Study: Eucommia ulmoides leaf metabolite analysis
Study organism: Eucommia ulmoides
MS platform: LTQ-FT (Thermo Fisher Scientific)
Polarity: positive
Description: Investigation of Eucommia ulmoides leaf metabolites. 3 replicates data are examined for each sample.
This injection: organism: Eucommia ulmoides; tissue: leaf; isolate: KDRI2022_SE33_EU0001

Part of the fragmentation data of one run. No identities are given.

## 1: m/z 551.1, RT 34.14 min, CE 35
260.4 = 9
266.1 = 8
303.2 = 100
336.1 = 5
371.4 = 5
387.3 = 7
388.3 = 11
389.3 = 13
394.2 = 6
411.2 = 13
419.3 = 13
445.5 = 10
446.4 = 8
448.3 = 8
463.4 = 6
489.4 = 7
491.1 = 9
507.5 = 8
523.3 = 9
532.2 = 6
533.2 = 23
535.9 = 5

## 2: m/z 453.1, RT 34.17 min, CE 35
191.1 = 4
203.1 = 2
301.1 = 38
313.1 = 40
317.1 = 9
343.1 = 100
435.2 = 6

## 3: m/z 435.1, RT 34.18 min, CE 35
273.1 = 100
325.1 = 2
417.0 = 3

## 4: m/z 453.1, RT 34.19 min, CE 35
191.0 = 5
301.1 = 47
313.1 = 50
317.1 = 11
343.1 = 100
435.1 = 6

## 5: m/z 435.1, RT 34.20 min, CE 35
273.1 = 100
325.2 = 3
417.1 = 3

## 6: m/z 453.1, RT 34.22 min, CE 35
191.1 = 5
203.1 = 2
301.1 = 59
313.1 = 63
317.1 = 13
343.1 = 100
435.2 = 8

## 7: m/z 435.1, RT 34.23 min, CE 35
273.1 = 100
325.1 = 5
417.2 = 4

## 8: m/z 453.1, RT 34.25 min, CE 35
191.1 = 6
203.2 = 2
301.1 = 72
313.1 = 81
317.1 = 17
343.1 = 100
435.2 = 9

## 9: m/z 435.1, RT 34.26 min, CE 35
203.2 = 3
260.1 = 2
273.1 = 100
299.1 = 7
313.2 = 6
325.1 = 15
393.2 = 3
417.2 = 6

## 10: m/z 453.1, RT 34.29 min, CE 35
191.2 = 7
301.1 = 83
313.2 = 94
317.2 = 22
343.1 = 100
411.1 = 3
435.2 = 8

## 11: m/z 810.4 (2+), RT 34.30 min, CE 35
308.3 = 2
666.1 = 12
680.1 = 51
680.9 = 3
722.6 = 12
727.7 = 5
736.6 = 100
788.1 = 18
792.8 = 3
793.4 = 4
794.0 = 3
801.7 = 3
994.5 = 4
1065.5 = 8
1066.5 = 4
1164.5 = 18
1165.6 = 9
1221.5 = 7
1222.6 = 4

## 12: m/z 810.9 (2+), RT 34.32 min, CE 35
308.3 = 2
666.1 = 16
680.1 = 52
680.9 = 5
722.6 = 14
728.1 = 6
736.6 = 100
737.5 = 7
788.1 = 20
793.3 = 9
794.1 = 3
801.6 = 4
994.5 = 4
995.5 = 2
1065.5 = 7
1066.5 = 4
1164.5 = 18
1165.6 = 9
1221.6 = 8
1222.6 = 4

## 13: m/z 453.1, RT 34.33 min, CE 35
191.0 = 10
289.1 = 2
301.2 = 99
313.1 = 95
317.2 = 26
343.2 = 100
411.2 = 4
435.1 = 15

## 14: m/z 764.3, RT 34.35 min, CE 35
307.1 = 29
339.2 = 64
368.8 = 42
499.3 = 14
553.4 = 28
555.3 = 100
567.2 = 26
583.6 = 19
585.0 = 38
602.3 = 21
612.7 = 16
618.9 = 23
624.2 = 15
683.2 = 26
694.1 = 16
720.3 = 28
728.4 = 39
729.0 = 30
731.6 = 14
732.3 = 12
741.7 = 15
746.3 = 42

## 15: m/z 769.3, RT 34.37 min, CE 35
362.1 = 3
401.3 = 7
528.2 = 2
529.2 = 2
559.2 = 62
561.3 = 3
571.3 = 4
572.3 = 6
589.2 = 33
591.2 = 100
607.2 = 29
739.2 = 9
751.2 = 4

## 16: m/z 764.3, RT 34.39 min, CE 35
307.1 = 35
339.1 = 72
369.0 = 100
531.0 = 25
548.6 = 40
554.6 = 27
555.4 = 42
583.3 = 17
585.2 = 32
602.3 = 19
607.3 = 18
618.8 = 16
673.4 = 23
682.9 = 16
703.2 = 16
718.3 = 19
720.3 = 31
728.5 = 61
729.2 = 67
732.1 = 18
745.5 = 42
746.3 = 77

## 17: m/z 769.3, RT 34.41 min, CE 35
362.3 = 2
394.2 = 2
401.2 = 7
559.2 = 59
561.2 = 3
571.2 = 2
572.2 = 6
589.2 = 34
591.2 = 100
607.2 = 25
739.3 = 8
751.2 = 4

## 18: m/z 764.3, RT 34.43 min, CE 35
307.3 = 33
339.1 = 79
341.2 = 14
369.0 = 69
386.5 = 14
531.2 = 18
548.6 = 38
555.2 = 21
585.3 = 13
607.2 = 27
623.2 = 14
624.2 = 36
674.0 = 30
683.2 = 33
693.7 = 15
714.9 = 15
719.5 = 21
720.4 = 21
728.0 = 20
728.9 = 100
745.3 = 23
746.3 = 48

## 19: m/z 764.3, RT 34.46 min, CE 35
307.2 = 41
339.2 = 72
368.6 = 23
369.2 = 71
474.2 = 18
548.9 = 31
555.2 = 32
566.5 = 23
602.6 = 18
606.4 = 19
607.2 = 40
613.3 = 17
623.3 = 17
624.1 = 43
673.6 = 43
682.6 = 24
719.4 = 19
720.3 = 37
728.1 = 32
729.0 = 100
745.4 = 21
746.3 = 67

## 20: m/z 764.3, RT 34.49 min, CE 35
307.1 = 30
339.2 = 80
356.9 = 20
368.9 = 71
473.1 = 33
474.1 = 62
548.9 = 29
584.3 = 28
607.1 = 38
612.0 = 44
613.1 = 21
624.2 = 59
673.9 = 65
682.8 = 49
694.0 = 25
717.0 = 22
720.4 = 88
728.3 = 26
729.1 = 100
745.5 = 32
746.3 = 75
747.5 = 19

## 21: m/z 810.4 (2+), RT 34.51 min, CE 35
308.3 = 3
456.2 = 3
538.3 = 4
666.1 = 22
680.1 = 83
681.1 = 6
722.6 = 22
727.7 = 10
736.4 = 100
737.0 = 66
788.1 = 31
789.0 = 3
792.7 = 7
793.6 = 12
801.6 = 5
994.5 = 6
1065.5 = 13
1066.5 = 5
1164.5 = 28
1165.5 = 17
1221.5 = 12
1222.6 = 7

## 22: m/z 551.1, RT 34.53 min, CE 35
303.1 = 100
369.2 = 3
381.2 = 5
388.4 = 2
389.3 = 11
411.2 = 3
419.2 = 2
429.1 = 3
533.1 = 7

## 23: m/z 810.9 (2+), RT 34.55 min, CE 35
308.3 = 4
456.3 = 4
666.1 = 23
671.6 = 3
679.9 = 53
680.5 = 36
722.4 = 14
723.1 = 10
727.7 = 7
736.4 = 100
737.0 = 70
788.1 = 32
792.9 = 5
793.6 = 13
801.7 = 5
994.4 = 6
1065.5 = 12
1066.5 = 5
1164.5 = 28
1165.6 = 15
1221.6 = 11
1222.5 = 7

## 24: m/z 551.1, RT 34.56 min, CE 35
303.1 = 100
381.2 = 4
389.3 = 8
533.1 = 3

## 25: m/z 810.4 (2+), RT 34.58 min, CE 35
308.3 = 3
439.2 = 2
666.0 = 14
680.1 = 54
681.0 = 4
722.6 = 15
723.5 = 2
727.7 = 5
736.6 = 100
737.5 = 7
788.1 = 17
789.0 = 2
792.7 = 4
793.6 = 8
801.7 = 4
994.5 = 4
1065.5 = 8
1066.5 = 3
1164.6 = 18
1165.6 = 10
1221.5 = 7
1222.6 = 5

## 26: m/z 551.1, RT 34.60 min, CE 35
303.1 = 100
381.2 = 5
388.4 = 3
389.3 = 16
533.2 = 4

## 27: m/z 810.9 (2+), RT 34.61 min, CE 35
308.3 = 4
665.9 = 15
666.5 = 11
679.9 = 56
680.5 = 44
722.4 = 16
723.1 = 11
727.4 = 4
728.1 = 8
736.4 = 100
737.0 = 79
788.1 = 32
793.5 = 17
801.4 = 4
802.0 = 4
994.5 = 9
1065.5 = 12
1066.5 = 5
1164.5 = 29
1165.6 = 15
1221.6 = 13
1222.6 = 7

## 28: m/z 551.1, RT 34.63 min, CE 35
303.1 = 43
357.1 = 2
358.4 = 4
369.3 = 3
371.2 = 4
381.2 = 2
387.3 = 4
388.2 = 12
389.3 = 100
419.2 = 2
429.1 = 4
430.3 = 3
431.3 = 4
515.0 = 3
532.5 = 2
533.3 = 5

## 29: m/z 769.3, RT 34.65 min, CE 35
337.1 = 4
410.2 = 4
419.2 = 15
483.3 = 6
526.2 = 4
543.3 = 15
553.2 = 4
554.2 = 9
557.2 = 6
559.3 = 5
571.3 = 23
572.2 = 83
573.2 = 30
585.3 = 8
589.3 = 9
591.2 = 9
607.2 = 100
608.3 = 5
707.2 = 3
721.2 = 21
739.3 = 15
751.2 = 27

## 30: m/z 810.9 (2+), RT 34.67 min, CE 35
308.2 = 3
456.2 = 2
666.1 = 15
679.9 = 35
680.5 = 23
722.4 = 9
723.1 = 7
727.7 = 4
736.6 = 100
737.5 = 7
787.9 = 10
788.5 = 11
792.7 = 4
793.6 = 8
801.7 = 3
994.4 = 4
1065.5 = 8
1066.5 = 4
1164.5 = 17
1165.6 = 10
1221.6 = 8
1222.6 = 5

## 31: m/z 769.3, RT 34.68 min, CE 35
329.2 = 3
410.2 = 5
419.2 = 11
450.3 = 4
483.1 = 5
543.3 = 11
554.3 = 5
557.1 = 3
559.2 = 5
571.2 = 11
572.2 = 64
573.2 = 26
585.3 = 5
589.3 = 23
591.3 = 8
607.2 = 100
608.2 = 6
707.3 = 4
721.2 = 19
725.2 = 5
739.2 = 19
751.2 = 32

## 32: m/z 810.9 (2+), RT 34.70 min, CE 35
308.3 = 3
666.1 = 16
670.1 = 3
671.4 = 3
680.0 = 52
680.9 = 6
722.4 = 9
723.1 = 8
727.7 = 5
736.6 = 100
737.4 = 8
788.2 = 19
788.9 = 3
792.9 = 4
793.6 = 8
994.5 = 5
1065.5 = 8
1066.5 = 5
1164.5 = 21
1165.6 = 11
1221.6 = 9
1222.5 = 4

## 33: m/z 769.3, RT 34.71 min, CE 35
392.1 = 6
393.2 = 4
410.2 = 4
419.1 = 8
543.2 = 10
554.3 = 5
557.1 = 5
559.3 = 8
571.2 = 11
572.2 = 47
573.2 = 25
585.3 = 5
589.3 = 49
591.3 = 7
607.2 = 100
608.3 = 5
637.4 = 4
707.2 = 4
721.2 = 16
725.3 = 4
739.3 = 26
751.3 = 27

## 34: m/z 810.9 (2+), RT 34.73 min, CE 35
308.2 = 4
666.1 = 20
670.2 = 8
680.1 = 85
681.1 = 7
722.6 = 23
727.7 = 9
736.4 = 100
737.0 = 77
787.9 = 20
788.5 = 15
792.5 = 7
793.6 = 11
801.6 = 5
994.5 = 6
1065.5 = 12
1066.5 = 5
1164.5 = 27
1165.6 = 16
1166.5 = 3
1221.6 = 11
1222.6 = 7

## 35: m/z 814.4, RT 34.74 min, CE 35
259.1 = 14
275.2 = 3
298.3 = 7
342.2 = 100
438.1 = 6
455.3 = 3
477.4 = 3
491.3 = 8
534.1 = 4
534.9 = 6
590.3 = 89
618.1 = 8
633.7 = 5
634.4 = 23
651.4 = 6
708.5 = 6
715.2 = 38
732.2 = 6
732.9 = 21
789.6 = 10
790.3 = 4
796.2 = 3

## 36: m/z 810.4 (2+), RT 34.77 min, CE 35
308.3 = 4
665.9 = 16
666.6 = 10
670.2 = 11
680.0 = 82
680.9 = 8
722.7 = 22
727.8 = 8
736.4 = 100
737.0 = 75
788.1 = 29
792.2 = 6
793.2 = 17
794.1 = 4
801.6 = 6
994.5 = 5
1065.5 = 14
1066.5 = 8
1164.5 = 28
1165.6 = 14
1221.6 = 12
1222.6 = 7

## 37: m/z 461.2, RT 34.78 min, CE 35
167.2 = 12
213.0 = 12
252.2 = 12
281.2 = 20
299.2 = 26
301.0 = 18
317.2 = 27
341.2 = 18
355.6 = 22
379.5 = 26
387.3 = 20
395.1 = 13
401.0 = 24
415.3 = 33
417.4 = 36
425.0 = 11
429.2 = 18
433.3 = 76
436.9 = 28
437.8 = 14
443.1 = 100
461.2 = 13

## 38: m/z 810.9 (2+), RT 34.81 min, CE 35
666.1 = 22
670.1 = 8
671.4 = 4
679.8 = 55
680.5 = 41
722.4 = 16
723.1 = 9
727.7 = 8
736.3 = 100
737.0 = 80
787.9 = 19
788.5 = 15
792.7 = 10
793.6 = 15
801.6 = 5
994.5 = 8
1065.5 = 13
1066.5 = 6
1164.5 = 27
1165.6 = 17
1221.5 = 12
1222.6 = 7

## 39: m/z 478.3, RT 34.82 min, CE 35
249.2 = 9
250.2 = 11
251.3 = 18
291.2 = 19
292.2 = 14
304.3 = 16
316.4 = 34
379.2 = 46
395.3 = 34
396.3 = 100
431.5 = 12
442.6 = 27
443.3 = 19
445.1 = 10
450.2 = 36
451.2 = 11
454.0 = 13
460.2 = 60
461.1 = 17
463.1 = 15
464.3 = 11
469.2 = 13

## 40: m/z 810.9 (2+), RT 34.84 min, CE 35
308.2 = 4
666.2 = 22
680.1 = 77
681.0 = 7
722.5 = 13
723.1 = 7
727.6 = 6
736.4 = 100
737.1 = 49
788.1 = 23
792.5 = 5
793.4 = 5
794.1 = 5
801.7 = 4
994.4 = 6
1065.5 = 11
1066.5 = 5
1164.5 = 24
1165.5 = 15
1166.6 = 3
1221.6 = 11
1222.6 = 6

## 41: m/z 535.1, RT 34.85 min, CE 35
287.1 = 100
329.2 = 3
517.1 = 4

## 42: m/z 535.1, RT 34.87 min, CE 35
287.1 = 100
329.2 = 2
517.1 = 3

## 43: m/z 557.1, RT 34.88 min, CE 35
227.1 = 4
271.2 = 6
309.1 = 17
471.2 = 16
513.1 = 100
539.1 = 2

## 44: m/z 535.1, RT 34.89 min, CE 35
287.1 = 100
329.1 = 2
517.1 = 3

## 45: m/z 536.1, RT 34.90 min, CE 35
287.2 = 64
288.1 = 100
330.1 = 3
518.1 = 5

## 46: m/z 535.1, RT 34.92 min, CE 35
287.1 = 100
329.1 = 2
517.1 = 3

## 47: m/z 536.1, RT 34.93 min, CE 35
287.1 = 63
288.1 = 100
330.2 = 3
518.1 = 5

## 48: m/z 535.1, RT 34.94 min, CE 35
287.1 = 100
517.2 = 2

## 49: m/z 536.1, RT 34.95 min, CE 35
287.1 = 70
288.1 = 100
330.1 = 3
518.1 = 5

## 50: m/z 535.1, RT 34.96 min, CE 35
287.1 = 100
329.1 = 2
517.1 = 3

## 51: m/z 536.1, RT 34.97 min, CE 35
287.1 = 62
288.1 = 100
330.2 = 3
518.0 = 5

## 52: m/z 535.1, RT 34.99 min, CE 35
287.1 = 100
329.2 = 2
517.1 = 3

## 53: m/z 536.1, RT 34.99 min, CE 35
287.1 = 63
288.1 = 100
330.2 = 3
518.1 = 5

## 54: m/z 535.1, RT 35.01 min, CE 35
287.0 = 100
329.2 = 2
517.1 = 3

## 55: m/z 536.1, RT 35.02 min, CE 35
287.1 = 65
288.1 = 100
330.2 = 4
518.0 = 6

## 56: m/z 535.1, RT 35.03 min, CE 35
287.1 = 100
329.1 = 2
517.1 = 3

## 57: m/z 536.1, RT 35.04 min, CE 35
287.1 = 62
288.1 = 100
330.1 = 3
518.1 = 6

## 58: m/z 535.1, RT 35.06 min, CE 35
287.1 = 100
329.2 = 2
517.1 = 3

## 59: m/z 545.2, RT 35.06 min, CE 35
217.2 = 2
232.2 = 8
260.1 = 64
360.2 = 5
388.2 = 98
405.2 = 100
485.3 = 3

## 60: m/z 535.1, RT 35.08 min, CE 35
287.1 = 100
329.2 = 3
517.1 = 4

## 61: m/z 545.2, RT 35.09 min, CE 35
217.1 = 3
232.1 = 8
260.2 = 58
360.2 = 5
388.1 = 96
405.2 = 100
485.3 = 2

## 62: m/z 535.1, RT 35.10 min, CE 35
287.1 = 100
329.1 = 3
517.1 = 3

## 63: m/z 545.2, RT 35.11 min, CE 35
217.2 = 3
232.2 = 7
260.1 = 65
360.1 = 6
388.1 = 98
405.2 = 100
